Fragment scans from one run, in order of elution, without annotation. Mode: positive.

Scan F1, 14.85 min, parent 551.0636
(298.343 100)
(535.421 68)
(370.184 64)
(248.177 49)
(532.352 39)
(249.197 18)
(412.246 17)
(208.151 16)
(414.287 15)
(398.223 14)

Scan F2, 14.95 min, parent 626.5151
(566.436 100)
(567.406 37)
(565.444 20)
(581.419 9)
(608.420 6)
(568.431 6)
(564.446 3)
(607.302 3)
(609.345 2)
(311.380 2)

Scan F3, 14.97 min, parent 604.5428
(544.394 100)
(545.372 39)
(543.409 32)
(546.338 11)
(585.355 10)
(525.340 7)
(210.183 6)
(526.469 5)
(586.336 5)
(297.277 4)

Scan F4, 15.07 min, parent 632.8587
(572.366 100)
(573.365 39)
(574.390 33)
(283.255 7)
(575.394 3)

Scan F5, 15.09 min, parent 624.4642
(566.443 100)
(564.434 45)
(607.295 28)
(563.395 22)
(565.379 22)
(607.031 21)
(562.333 11)
(608.358 10)
(311.300 9)
(299.236 8)

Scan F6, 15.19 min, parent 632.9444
(574.353 100)
(572.365 61)
(283.286 27)
(573.382 23)
(255.216 12)
(575.338 12)
(615.360 8)
(571.452 4)
(613.378 3)
(614.506 3)

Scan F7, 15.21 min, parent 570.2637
(509.393 100)
(371.178 44)
(553.334 39)
(510.402 35)
(554.314 15)
(552.382 10)
(551.427 9)
(511.311 7)
(524.375 6)
(552.924 5)

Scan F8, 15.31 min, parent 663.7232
(607.324 100)
(551.292 84)
(552.255 34)
(495.280 33)
(608.327 28)
(496.233 18)
(553.222 3)
(497.218 3)
(609.290 2)

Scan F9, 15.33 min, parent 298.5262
(280.242 100)
(279.159 37)
(201.240 31)
(205.053 24)
(133.083 22)
(262.928 20)
(238.743 19)
(184.834 17)
(183.209 15)
(263.277 15)

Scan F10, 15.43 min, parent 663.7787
(607.322 100)
(551.278 86)
(552.264 34)
(608.281 31)
(495.239 25)
(496.282 17)
(553.283 7)
(609.319 4)
(497.192 3)

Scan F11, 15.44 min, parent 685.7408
(668.262 100)
(299.053 89)
(474.180 61)
(625.455 60)
(400.341 57)
(478.303 54)
(573.385 53)
(428.366 52)
(464.866 51)
(192.147 51)

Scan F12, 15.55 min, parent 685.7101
(668.378 100)
(669.399 45)
(666.385 28)
(429.090 24)
(627.425 23)
(430.010 22)
(649.445 21)
(580.058 20)
(625.414 20)
(651.359 19)

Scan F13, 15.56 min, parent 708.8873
(663.408 100)
(664.363 33)
(607.366 26)
(608.389 20)
(665.395 4)
(609.324 3)
(551.334 3)
(639.406 3)
(552.265 3)

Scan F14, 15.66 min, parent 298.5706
(201.116 100)
(279.187 93)
(140.866 45)
(281.154 44)
(252.953 41)
(217.116 40)
(139.115 37)
(175.103 35)
(195.084 33)
(270.336 31)

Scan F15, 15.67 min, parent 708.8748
(663.384 100)
(664.386 31)
(607.302 23)
(608.357 15)
(665.327 3)
(552.290 3)
(551.271 2)
(428.299 2)
(640.465 2)

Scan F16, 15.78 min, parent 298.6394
(253.055 100)
(190.147 95)
(161.023 92)
(279.088 79)
(126.147 72)
(203.178 68)
(281.286 61)
(240.178 56)
(280.339 45)
(102.116 34)

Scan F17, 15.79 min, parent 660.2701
(281.246 100)
(459.206 80)
(641.397 80)
(600.402 61)
(646.659 50)
(642.310 31)
(648.215 17)
(309.243 17)
(647.172 15)
(291.157 15)

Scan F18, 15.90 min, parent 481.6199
(355.203 100)
(356.186 23)
(325.231 17)
(465.291 7)
(357.228 4)
(326.190 3)
(283.156 3)

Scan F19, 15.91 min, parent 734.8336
(456.360 100)
(478.347 53)
(474.359 35)
(457.376 26)
(236.138 17)
(496.335 14)
(572.424 12)
(479.359 12)
(475.333 10)
(554.408 9)

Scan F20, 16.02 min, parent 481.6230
(355.204 100)
(465.321 69)
(283.150 48)
(325.210 20)
(466.346 15)
(356.182 14)
(463.353 11)
(284.124 6)
(464.692 6)
(453.270 5)

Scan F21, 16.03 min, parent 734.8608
(572.441 100)
(456.333 87)
(554.429 54)
(478.384 51)
(573.466 36)
(474.355 33)
(457.370 26)
(555.525 23)
(236.152 17)
(257.262 15)

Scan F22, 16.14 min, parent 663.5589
(607.281 100)
(551.278 87)
(552.251 36)
(495.245 28)
(608.264 27)
(496.246 20)
(297.233 7)
(543.403 4)
(489.310 4)
(650.930 3)

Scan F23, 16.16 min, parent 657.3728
(640.310 100)
(641.292 50)
(459.282 35)
(319.234 35)
(638.522 28)
(309.331 23)
(639.562 20)
(453.277 19)
(320.226 12)
(321.170 11)

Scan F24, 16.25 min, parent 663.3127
(551.286 100)
(607.316 98)
(585.385 51)
(552.287 47)
(495.281 39)
(496.285 33)
(608.276 24)
(586.462 17)
(473.369 15)
(305.215 7)

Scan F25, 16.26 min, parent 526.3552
(509.334 100)
(327.163 98)
(510.386 21)
(328.155 14)
(507.393 14)
(177.080 11)
(508.422 8)
(221.141 7)
(283.245 7)
(489.358 6)

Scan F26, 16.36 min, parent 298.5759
(163.053 100)
(279.091 90)
(151.022 83)
(254.030 75)
(241.053 51)
(279.279 49)
(239.179 43)
(263.165 41)
(253.119 39)
(282.022 37)

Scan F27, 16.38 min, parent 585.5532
(371.182 100)
(567.355 42)
(281.234 18)
(297.285 18)
(307.101 17)
(372.235 15)
(568.273 13)
(541.202 12)
(473.204 11)
(551.403 11)

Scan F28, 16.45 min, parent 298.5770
(280.125 100)
(279.223 97)
(282.090 88)
(233.191 66)
(281.773 63)
(239.084 52)
(253.155 48)
(149.147 40)
(283.303 38)
(251.866 28)

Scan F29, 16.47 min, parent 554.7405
(457.328 100)
(358.236 90)
(538.475 57)
(537.386 48)
(359.204 36)
(458.344 36)
(371.179 30)
(539.354 22)
(536.457 15)
(274.142 15)

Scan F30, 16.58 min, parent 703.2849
(701.404 100)
(684.336 98)
(635.437 80)
(597.424 69)
(569.318 68)
(503.237 64)
(685.407 46)
(683.403 41)
(484.384 35)
(636.391 31)

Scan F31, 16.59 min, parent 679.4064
(619.411 100)
(617.434 56)
(620.414 46)
(618.430 23)
(621.446 13)
(415.249 5)
(355.188 3)
(337.183 2)
(677.312 2)

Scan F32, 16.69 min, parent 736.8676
(538.486 100)
(556.495 71)
(574.468 45)
(539.477 36)
(456.340 28)
(557.480 27)
(276.270 25)
(558.465 24)
(480.314 14)
(575.473 13)

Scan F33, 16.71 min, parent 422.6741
(336.252 100)
(337.250 41)
(134.150 23)
(405.302 15)
(148.124 15)
(322.229 13)
(407.330 11)
(296.205 9)
(350.260 9)
(351.307 8)

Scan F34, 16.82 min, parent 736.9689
(456.381 100)
(480.334 48)
(474.396 45)
(538.479 35)
(457.383 24)
(236.169 21)
(556.431 20)
(498.333 16)
(481.369 15)
(475.387 13)

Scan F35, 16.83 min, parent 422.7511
(336.269 100)
(337.259 33)
(405.295 13)
(148.141 11)
(350.275 11)
(322.253 9)
(134.116 9)
(407.241 9)
(351.291 9)
(338.205 4)

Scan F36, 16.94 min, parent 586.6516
(530.340 100)
(474.319 88)
(475.296 31)
(531.307 30)
(476.299 6)
(532.296 4)

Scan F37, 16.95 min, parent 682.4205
(233.166 100)
(670.132 47)
(656.365 47)
(674.381 46)
(291.088 42)
(367.209 41)
(657.293 35)
(465.207 35)
(621.268 34)
(309.076 31)

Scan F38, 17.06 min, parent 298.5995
(261.081 100)
(184.116 71)
(279.065 58)
(281.078 46)
(238.991 44)
(137.104 43)
(241.303 43)
(189.116 42)
(251.290 40)
(263.240 40)

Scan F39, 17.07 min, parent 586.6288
(530.348 100)
(474.321 75)
(475.348 27)
(531.339 25)
(568.323 8)
(281.228 7)
(569.355 7)
(371.198 5)
(372.199 4)
(532.267 3)

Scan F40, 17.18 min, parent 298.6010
(279.270 100)
(280.238 58)
(257.147 56)
(134.053 44)
(169.928 32)
(252.240 30)
(233.209 28)
(251.053 25)
(133.053 25)
(239.116 24)

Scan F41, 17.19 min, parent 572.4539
(554.458 100)
(555.482 39)
(553.415 23)
(371.168 22)
(280.224 19)
(372.191 16)
(257.257 13)
(275.223 11)
(281.191 10)
(536.497 8)

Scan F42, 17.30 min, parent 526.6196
(509.301 100)
(327.170 87)
(510.297 27)
(508.451 11)
(283.245 11)
(328.133 8)
(208.210 7)
(177.062 7)
(309.111 5)
(221.088 5)

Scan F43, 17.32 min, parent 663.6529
(607.319 100)
(551.298 87)
(552.267 34)
(608.291 30)
(495.263 25)
(496.259 19)
(543.356 5)
(605.463 4)
(497.321 2)
(553.412 2)

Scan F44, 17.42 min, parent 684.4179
(429.041 100)
(429.998 27)
(355.036 21)
(431.001 9)
(356.026 7)
(374.967 6)
(393.375 6)
(358.994 6)
(268.912 5)
(324.933 5)

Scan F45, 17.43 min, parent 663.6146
(607.304 100)
(551.262 94)
(552.251 36)
(495.259 34)
(608.290 25)
(605.451 15)
(496.260 15)
(553.263 5)
(497.246 4)
(543.377 4)

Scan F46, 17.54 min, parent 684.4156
(429.018 100)
(430.010 23)
(355.042 21)
(356.038 7)
(268.931 5)
(358.952 5)
(431.054 5)
(357.045 5)
(359.925 4)
(668.386 4)

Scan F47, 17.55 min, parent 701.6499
(683.661 100)
(682.526 97)
(233.123 45)
(674.411 32)
(684.377 29)
(475.328 27)
(664.662 23)
(531.487 23)
(371.049 23)
(682.185 20)

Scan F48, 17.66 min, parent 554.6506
(358.211 100)
(457.367 96)
(359.216 30)
(458.341 26)
(537.413 25)
(536.382 22)
(208.195 19)
(371.197 13)
(274.181 11)
(248.182 10)

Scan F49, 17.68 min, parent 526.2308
(509.295 100)
(327.139 84)
(245.189 28)
(510.296 23)
(455.356 19)
(507.316 18)
(328.159 16)
(247.293 13)
(508.331 12)
(506.446 10)

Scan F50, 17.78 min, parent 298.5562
(282.241 100)
(252.773 94)
(279.151 74)
(253.121 68)
(184.187 65)
(280.162 54)
(254.751 53)
(257.178 46)
(237.210 43)
(270.299 38)

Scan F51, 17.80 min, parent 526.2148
(509.319 100)
(327.136 70)
(510.365 12)
(507.437 12)
(508.381 10)
(328.205 8)
(247.171 7)
(283.252 7)
(221.055 6)
(506.453 5)

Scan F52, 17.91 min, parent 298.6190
(279.038 100)
(262.953 79)
(287.086 78)
(280.145 69)
(275.799 62)
(267.147 60)
(251.826 55)
(250.870 53)
(293.701 48)
(281.026 48)

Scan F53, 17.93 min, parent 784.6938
(764.428 100)
(778.547 65)
(769.617 63)
(765.544 51)
(779.612 50)
(722.232 49)
(766.712 46)
(739.347 44)
(738.360 44)
(741.041 39)

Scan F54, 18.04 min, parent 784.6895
(598.395 100)
(779.464 100)
(778.638 91)
(765.397 91)
(766.521 69)
(764.879 67)
(660.507 60)
(520.267 58)
(738.277 53)
(774.979 51)

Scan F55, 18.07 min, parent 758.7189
(738.504 100)
(739.500 46)
(576.436 21)
(740.447 17)
(664.333 15)
(665.367 9)
(577.574 8)
(666.417 5)
(711.427 4)
(737.613 4)

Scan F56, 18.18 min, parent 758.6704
(738.543 100)
(739.509 52)
(576.477 23)
(664.347 19)
(740.491 15)
(577.377 13)
(711.325 9)
(588.168 9)
(737.711 8)
(665.364 5)

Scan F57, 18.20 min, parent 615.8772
(597.411 100)
(415.225 39)
(598.391 27)
(523.403 15)
(541.467 12)
(337.188 10)
(531.381 10)
(599.372 10)
(333.265 9)
(596.453 9)

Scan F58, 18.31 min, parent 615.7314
(597.432 100)
(415.242 39)
(598.458 37)
(505.517 21)
(599.418 21)
(337.332 21)
(417.314 13)
(554.674 13)
(596.522 12)
(553.684 12)

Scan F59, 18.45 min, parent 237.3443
(118.044 100)
(194.994 29)
(177.008 12)
(149.963 5)
(108.027 2)
(158.959 2)

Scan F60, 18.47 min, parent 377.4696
(251.135 100)
(171.070 25)
(157.121 24)
(253.193 23)
(159.096 22)
(293.195 21)
(197.128 21)
(361.295 17)
(249.167 14)
(252.128 13)

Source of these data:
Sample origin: Fungi
Acquired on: amaZon X
Study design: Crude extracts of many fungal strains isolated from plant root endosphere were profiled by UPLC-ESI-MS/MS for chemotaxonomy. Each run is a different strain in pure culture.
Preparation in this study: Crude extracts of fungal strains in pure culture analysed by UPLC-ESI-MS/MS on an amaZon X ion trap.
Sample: setting: root endosphere isolate; method: UPLC-ESI-MS/MS, amaZon X; material: crude extract of pure fungal culture
Data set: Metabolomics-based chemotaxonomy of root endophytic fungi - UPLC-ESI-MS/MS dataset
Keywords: Endophytes, Fungi
